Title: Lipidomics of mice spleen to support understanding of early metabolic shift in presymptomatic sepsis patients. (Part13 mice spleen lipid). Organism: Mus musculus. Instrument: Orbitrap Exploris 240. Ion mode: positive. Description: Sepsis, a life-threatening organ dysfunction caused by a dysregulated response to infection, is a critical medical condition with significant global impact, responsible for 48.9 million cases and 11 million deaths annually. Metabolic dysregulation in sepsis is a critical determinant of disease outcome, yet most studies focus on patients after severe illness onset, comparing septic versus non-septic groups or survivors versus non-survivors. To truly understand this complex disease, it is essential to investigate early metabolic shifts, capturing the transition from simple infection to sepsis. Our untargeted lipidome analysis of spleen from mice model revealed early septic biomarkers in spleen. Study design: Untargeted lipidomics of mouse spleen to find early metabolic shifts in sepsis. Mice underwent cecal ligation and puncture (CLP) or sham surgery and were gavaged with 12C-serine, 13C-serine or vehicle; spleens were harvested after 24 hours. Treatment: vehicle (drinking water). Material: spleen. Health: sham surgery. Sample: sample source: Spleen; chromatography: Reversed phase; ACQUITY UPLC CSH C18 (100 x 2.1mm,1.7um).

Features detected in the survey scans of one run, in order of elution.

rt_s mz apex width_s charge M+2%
51 755.469 1.8e5 5 1 -
52 307.033 5.1e5 3 - -
52 452.322 3.4e5 3 - -
52 533.285 3.2e5 5 1 -
52 460.198 2.8e5 4 1 -
52 477.223 1.9e5 4 - -
52 836.594 1.9e5 5 1 -
52 567.364 7.7e5 4 1 -
52 414.228 7.3e5 4 - -
52 748.541 5.8e5 5 1 12
52 304.300 4.0e5 5 1 -
52 792.568 3.5e5 5 1 -
52 442.258 3.0e5 3 - -
52 339.153 2.8e5 7 1 -
52 283.126 2.2e5 5 - -
53 433.178 1.7e6 3 1 30
53 297.082 1.3e6 5 - -
53 225.043 6.6e5 4 - -
53 337.075 5.3e5 4 1 18
53 516.332 4.8e5 3 - -
53 224.063 4.3e5 4 1 -
53 450.204 4.1e5 3 1 38
53 225.060 4.0e5 4 - -
53 478.236 3.8e5 3 1 34
53 530.348 3.7e5 5 1 -
53 866.556 3.6e5 10 2 -
53 298.082 2.5e5 4 - -
53 251.128 2.5e5 3 - -
53 353.049 2.2e5 3 - -
53 299.078 1.9e5 4 - -
53 399.045 1.8e5 3 1 -
54 210.087 2.1e6 3 1 -
54 660.489 1.1e6 5 1 9
54 704.516 7.9e5 5 1 9
54 430.259 2.2e5 3 1 -
54 458.290 2.2e5 4 - -
54 263.120 1.9e5 3 - -
54 760.463 1.8e5 11 1 -
54 542.324 1.8e5 3 - -
54 578.040 4.5e5 9 3 -
54 265.079 4.1e5 4 1 -
54 500.361 1.8e5 4 2 -
55 616.463 1.1e6 5 1 8
56 572.437 1.2e6 6 1 7
56 350.173 2.7e5 3 - -
56 440.337 2.1e5 4 - -
56 381.254 1.9e5 3 - -
56 528.411 1.2e6 7 1 6
56 468.389 3.4e5 6 1 -
56 512.416 3.1e5 7 1 -
56 310.235 3.1e5 3 - -
56 434.322 2.0e5 5 2 -
56 384.192 1.8e5 5 - -
57 514.358 3.5e5 4 2 -
57 850.609 2.4e5 5 1 -
57 536.371 2.1e5 4 2 -
57 456.335 2.1e5 5 2 -
58 484.384 1.3e6 8 1 5
58 492.345 4.7e5 4 2 -
58 806.583 3.7e5 6 1 14
58 966.657 1.8e5 3 1 -
58 440.358 1.1e6 9 1 5
58 302.305 2.9e5 3 1 -
59 762.557 6.1e5 6 1 14
59 470.332 4.6e5 4 2 -
59 372.311 4.4e5 5 1 -
59 503.114 4.0e5 5 1 14
59 922.630 3.2e5 4 1 17
59 244.227 2.3e5 4 - -
60 718.531 8.1e5 5 1 11
60 878.604 6.6e5 4 1 14
60 448.319 4.4e5 4 2 -
60 834.578 1.3e6 4 1 13
60 442.295 4.2e5 3 1 -
60 468.308 2.6e5 7 1 -
60 426.306 2.2e5 4 2 -
60 305.168 2.1e5 3 - -
61 790.552 2.3e6 4 1 13
61 494.324 1.1e6 8 - -
61 674.505 1.1e6 6 1 8
61 425.775 3.6e5 6 - -
61 285.161 1.8e5 3 - -
61 375.096 1.8e5 8 - -
62 630.479 1.4e6 5 1 8
62 850.542 6.7e5 7 1 15
62 416.337 3.1e5 4 1 -
62 633.351 2.4e5 4 - -
62 526.293 2.3e6 4 1 6
62 781.982 4.3e5 12 2 -
62 566.322 3.2e5 3 - -
62 521.657 3.0e5 12 3 -
62 430.404 2.6e5 5 1 -
62 316.321 2.2e5 5 - -
63 586.453 1.6e6 5 1 -
63 355.284 8.5e5 11 1 -
63 398.326 3.4e5 5 - -
63 495.327 3.1e5 8 - -
64 542.426 1.6e6 5 1 8
64 283.030 3.0e5 6 - -
64 228.269 1.9e5 5 - -
64 672.434 1.8e5 9 - -
64 355.070 2.1e6 3 1 16
64 202.078 2.0e6 5 1 -
64 227.022 1.1e6 3 - -
64 248.059 7.4e5 4 - -
64 282.050 7.3e5 3 - -
64 207.033 6.1e5 3 - -
64 283.048 5.1e5 3 - -
64 448.185 5.0e5 4 1 -
64 406.138 4.0e5 3 - -
64 322.077 4.0e5 3 - -
64 226.042 3.6e5 4 - -
64 341.109 3.1e5 3 - -
64 203.086 3.1e5 7 - -
64 227.040 3.1e5 3 - -
64 542.322 2.7e5 3 - -
64 549.045 2.7e5 3 - -
64 229.001 2.7e5 3 - -
64 420.154 2.6e5 6 1 -
64 393.107 2.5e5 3 - -
64 250.038 2.4e5 3 - -
64 478.177 2.3e5 4 - -
64 338.230 2.0e5 3 - -
65 554.288 1.9e6 4 1 5
65 498.400 1.5e6 5 1 -
65 396.332 1.1e6 4 1 -
65 570.357 8.8e5 3 1 -
65 572.335 6.5e5 3 - -
65 379.305 2.8e5 4 - -
65 820.600 2.3e5 5 1 -
65 267.036 2.0e5 3 - -
65 673.101 1.9e5 6 - -
66 620.359 7.4e5 4 1 -
66 233.190 5.0e5 3 - -
66 454.374 1.4e6 5 1 -
66 335.279 8.5e5 4 1 -
66 564.296 4.9e5 4 1 -
66 352.306 4.2e5 4 - -
66 442.352 4.0e5 5 1 -
66 408.368 1.9e5 11 - -
67 335.133 3.0e5 4 1 -
67 332.331 2.9e5 6 - -
67 592.328 1.8e5 5 1 -
68 424.342 2.4e6 4 1 6
68 410.348 9.8e5 5 1 -
68 291.253 6.5e5 3 - -
68 528.309 4.6e5 3 1 -
68 688.521 4.3e5 6 1 -
68 732.547 4.1e5 5 1 -
68 478.293 3.9e5 4 1 -
68 384.347 2.7e5 3 1 -
68 672.766 2.2e5 11 - -
68 397.054 1.9e5 3 - -
68 393.321 2.6e5 5 - -
69 644.495 5.0e5 6 1 -
70 349.295 7.1e5 5 1 -
70 418.353 6.5e5 5 1 -
70 395.277 4.2e5 5 1 -
70 366.321 3.8e5 5 1 -
70 482.324 3.6e5 4 1 -
70 373.295 1.9e5 11 - -
70 394.353 1.8e5 10 1 -
70 400.415 1.3e6 4 1 4
70 438.343 1.2e6 3 1 -
70 600.468 5.0e5 7 1 -
71 546.356 1.3e6 5 1 7
71 556.304 3.8e5 3 1 -
71 305.269 3.3e5 5 1 -
72 394.316 3.3e5 4 - -
72 377.290 3.1e5 3 1 -
72 556.442 5.2e5 7 1 7
73 227.201 2.0e5 5 - -
74 450.358 3.8e5 5 1 -
74 326.378 3.1e5 4 1 -
74 513.419 1.8e5 6 - -
74 282.279 1.7e6 4 1 -
74 300.290 1.0e6 4 1 -
74 415.073 4.8e5 3 1 20
75 776.573 3.1e5 5 1 -
75 496.419 1.8e5 7 1 -
76 359.125 2.8e5 7 1 -
76 616.050 2.0e5 13 1 -
76 415.187 1.8e5 6 1 -
76 732.547 5.6e5 4 1 -
76 414.321 1.8e5 5 - -
77 923.571 2.0e5 8 2 -
78 688.521 8.6e5 5 1 7
78 284.331 4.4e5 5 1 -
78 548.386 3.2e5 3 1 -
78 616.385 2.3e5 13 3 -
78 492.324 2.1e5 3 1 -
78 475.297 2.0e5 4 - -
78 572.371 1.2e6 5 1 6
78 370.295 3.0e5 5 1 -
79 644.494 1.3e6 4 1 10
79 363.310 3.0e5 8 - -
79 614.484 2.8e5 8 - -
79 524.334 2.3e5 4 1 -
79 380.337 2.1e5 5 - -
81 600.468 1.9e6 4 1 7
